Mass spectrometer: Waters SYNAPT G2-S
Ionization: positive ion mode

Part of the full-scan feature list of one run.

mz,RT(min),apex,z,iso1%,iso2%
362.845,13.10,1.9e3,-,-,-
182.963,13.10,1.9e3,-,-,-
202.873,13.10,1.8e3,-,-,-
508.777,13.10,1.7e3,-,-,-
316.797,13.10,1.7e3,-,-,-
260.890,13.10,1.7e3,-,-,-
115.980,13.10,1.4e3,-,-,-
249.863,13.10,1.3e3,-,-,-
361.847,13.10,1.1e3,-,-,-
322.789,13.10,1.1e3,-,-,-
160.964,13.10,1.1e3,-,-,-
139.964,13.10,7.0e2,-,-,-
171.994,13.10,6.6e2,-,-,-
112.007,13.10,5.6e2,-,-,-
100.932,13.10,5.5e2,-,-,-
286.893,13.10,4.9e2,-,-,-
366.795,13.10,4.6e2,-,-,-
125.987,13.12,3.4e3,-,-,-
103.956,13.12,2.5e3,-,-,-
100.957,13.12,2.1e3,-,-,-
105.954,13.12,1.3e3,-,-,-
298.878,13.12,1.3e3,-,-,-
144.983,13.12,1.2e3,-,-,-
282.905,13.12,8.7e2,-,-,-
308.837,13.12,8.4e2,-,-,-
347.817,13.12,7.4e2,-,-,-
292.864,13.12,7.2e2,-,-,-
350.892,13.12,7.0e2,-,-,-
220.936,13.12,6.9e2,-,-,-
111.969,13.12,6.3e2,-,-,-
186.923,13.12,6.2e2,-,-,-
114.964,13.12,6.2e2,-,-,-
140.962,13.12,5.2e2,-,-,-
254.893,13.12,4.9e2,-,-,-
436.799,13.12,4.8e2,-,-,-
143.975,13.12,4.8e2,-,-,-
428.834,13.12,4.8e2,-,-,-
318.865,13.14,2.8e3,-,-,-
208.913,13.14,2.2e3,-,-,-
218.939,13.14,1.7e3,-,-,-
192.940,13.14,1.6e3,-,-,-
334.837,13.14,1.4e3,-,-,-
249.939,13.14,8.4e2,-,-,-
146.981,13.14,7.0e2,-,-,-
320.866,13.14,6.8e2,-,-,-
336.837,13.14,5.9e2,-,-,-
236.912,13.14,5.6e2,-,-,-
266.883,13.14,4.0e2,-,-,-
422.822,13.14,3.9e2,-,-,-
206.917,13.15,2.9e3,-,-,-
234.912,13.15,1.7e3,-,-,-
247.943,13.15,1.0e3,-,-,-
132.004,13.15,9.7e2,-,-,-
188.907,13.15,8.3e2,-,-,-
324.882,13.15,7.2e2,-,-,-
210.913,13.15,6.9e2,-,-,-
220.919,13.15,6.2e2,-,-,-
172.935,13.15,5.4e2,-,-,-
131.930,13.15,4.3e2,-,-,-
138.960,13.15,3.9e2,-,-,-
284.894,13.17,3.5e2,-,-,-
334.909,13.20,4.4e2,-,-,-
115.965,13.22,4.4e2,-,-,-
190.945,13.23,2.2e3,-,-,-
196.963,13.23,5.9e2,-,-,-
322.889,13.23,4.1e2,-,-,-
145.034,13.25,8.0e2,-,-,-
985.855,13.27,6.9e2,-,-,-
144.992,13.27,5.0e2,-,-,-
137.964,13.27,3.7e2,-,-,-
258.887,13.29,6.7e2,-,-,-
247.893,13.29,4.2e2,-,-,-
126.972,13.34,6.1e2,-,-,-
363.862,13.34,5.7e2,-,-,-
159.957,13.35,6.7e2,-,-,-
201.887,13.35,3.9e2,-,-,-
248.931,13.37,6.0e2,-,-,-
262.857,13.39,4.8e2,-,-,-
303.884,13.39,4.2e2,-,-,-
112.956,13.42,5.3e2,-,-,-
223.909,13.42,3.8e2,-,-,-
246.936,13.44,6.4e2,-,-,-
114.972,13.44,3.6e2,-,-,-
214.919,13.44,3.5e2,-,-,-
130.967,13.47,6.0e2,-,-,-
117.935,13.47,4.5e2,-,-,-
205.909,13.47,4.0e2,-,-,-
195.912,13.50,8.3e2,-,-,-
247.930,13.50,4.5e2,-,-,-
168.957,13.50,4.1e2,-,-,-
172.934,13.50,4.0e2,-,-,-
276.885,13.52,3.7e2,-,-,-
158.961,13.54,5.7e2,-,-,-
334.908,13.54,5.4e2,-,-,-
143.040,13.55,8.3e2,-,-,-
237.935,13.57,4.3e2,-,-,-
190.934,13.57,3.9e2,-,-,-
144.035,13.61,9.6e2,-,-,-
146.031,13.61,4.3e2,-,-,-
177.009,13.61,3.7e2,-,-,-
